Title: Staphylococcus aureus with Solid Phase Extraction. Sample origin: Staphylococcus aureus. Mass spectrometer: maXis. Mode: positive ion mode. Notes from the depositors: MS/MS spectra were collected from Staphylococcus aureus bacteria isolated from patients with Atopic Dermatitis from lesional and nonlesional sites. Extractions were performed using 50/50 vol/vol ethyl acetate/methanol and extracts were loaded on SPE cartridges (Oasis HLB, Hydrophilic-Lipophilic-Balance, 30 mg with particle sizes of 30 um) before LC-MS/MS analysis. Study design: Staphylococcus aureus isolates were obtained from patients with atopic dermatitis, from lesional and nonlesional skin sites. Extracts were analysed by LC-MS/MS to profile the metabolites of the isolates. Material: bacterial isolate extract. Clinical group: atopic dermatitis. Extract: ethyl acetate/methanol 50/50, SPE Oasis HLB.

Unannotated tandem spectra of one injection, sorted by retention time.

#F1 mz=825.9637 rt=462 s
Strong (10-100%)	176.0347 198.9692 245.8882 371.9621 471.9213 475.2611 524.2142 693.9539 761.4406 799.4271 823.0697 824.4089 825.9619
Weak (0-10%)	328.9556

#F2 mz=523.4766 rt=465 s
Strong (10-100%)	109.0977 165.9255 260.9690 339.2974 381.2924 388.1784 521.3773 523.4752
Weak (0-10%)	388.9480 493.8500

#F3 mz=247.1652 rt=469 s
Strong (10-100%)	97.0641 124.0849 189.1074 206.1400 207.1484 231.1439 247.1624
Weak (0-10%)	99.1123 160.9167 187.9956

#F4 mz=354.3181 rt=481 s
Strong (10-100%)	89.0415 113.0714 290.2372 296.2909 313.2875 331.2991 332.3280 350.3102
Weak (0-10%)	316.1898 335.9968

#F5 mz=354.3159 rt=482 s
Strong (10-100%)	95.0148 99.0593 111.0594 117.0713 147.0592 226.9036 226.9440 271.1389 297.1085 313.2785 331.2974 332.3213 352.2484 354.3169

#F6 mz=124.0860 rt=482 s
Strong (10-100%)	123.0897 124.0390 124.0872

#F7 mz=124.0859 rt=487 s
Strong (10-100%)	123.0909 124.0857
Weak (0-10%)	123.9568 124.0360

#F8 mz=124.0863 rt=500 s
Strong (10-100%)	124.0609 124.0859
Weak (0-10%)	124.0323

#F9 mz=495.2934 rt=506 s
Strong (10-100%)	111.0810 495.2912
Weak (0-10%)	195.0335 352.1054 407.7169 426.0401 481.0396

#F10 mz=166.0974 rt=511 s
Strong (10-100%)	124.0814 125.0821 166.1000

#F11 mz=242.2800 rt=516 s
Strong (10-100%)	242.2804
Weak (0-10%)	184.8740

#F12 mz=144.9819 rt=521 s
Strong (10-100%)	121.9641 123.9682 144.9803

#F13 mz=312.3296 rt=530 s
Strong (10-100%)	271.2879 312.3256
Weak (0-10%)	270.2658 310.3143

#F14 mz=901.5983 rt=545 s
Strong (10-100%)	223.0974 243.2318 245.0545 287.2419 300.2601 314.1959 363.0842 391.2254 405.1427 406.1409 632.2855 645.3456 646.3531 659.3691

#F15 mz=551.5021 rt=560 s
Strong (10-100%)	109.1017 225.2174 282.2791 319.1927 429.0616 524.2889 551.5082
Weak (0-10%)	225.2010 280.2572 549.0242 549.3089

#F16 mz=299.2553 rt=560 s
Strong (10-100%)	97.0993 299.2571

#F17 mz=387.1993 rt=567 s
Strong (10-100%)	190.9101 330.8163 341.1945 385.2408 385.2893 387.2037
Weak (0-10%)	166.0955 179.1747 339.3336

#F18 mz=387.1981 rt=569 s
Strong (10-100%)	385.2113 385.2594 387.1981
Weak (0-10%)	341.1845 363.0396

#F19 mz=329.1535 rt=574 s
Strong (10-100%)	263.2330 311.2765 327.2775

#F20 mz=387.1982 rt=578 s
Strong (10-100%)	204.9720 305.1341 327.0761 327.2532 327.9708 342.1962 365.8509 385.1871 385.2507 387.1980

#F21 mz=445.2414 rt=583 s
Strong (10-100%)	442.9660 445.2395
Weak (0-10%)	119.0831 199.1276 207.0282 272.9304 329.3394 394.9981 426.3095 429.2533 443.3102

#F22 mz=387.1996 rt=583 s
Strong (10-100%)	111.1133 283.1388 341.1870 385.2585 387.2000
Weak (0-10%)	255.1157 256.9820 328.7940 385.2155

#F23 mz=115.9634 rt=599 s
Strong (10-100%)	106.9422 113.9405 115.9650
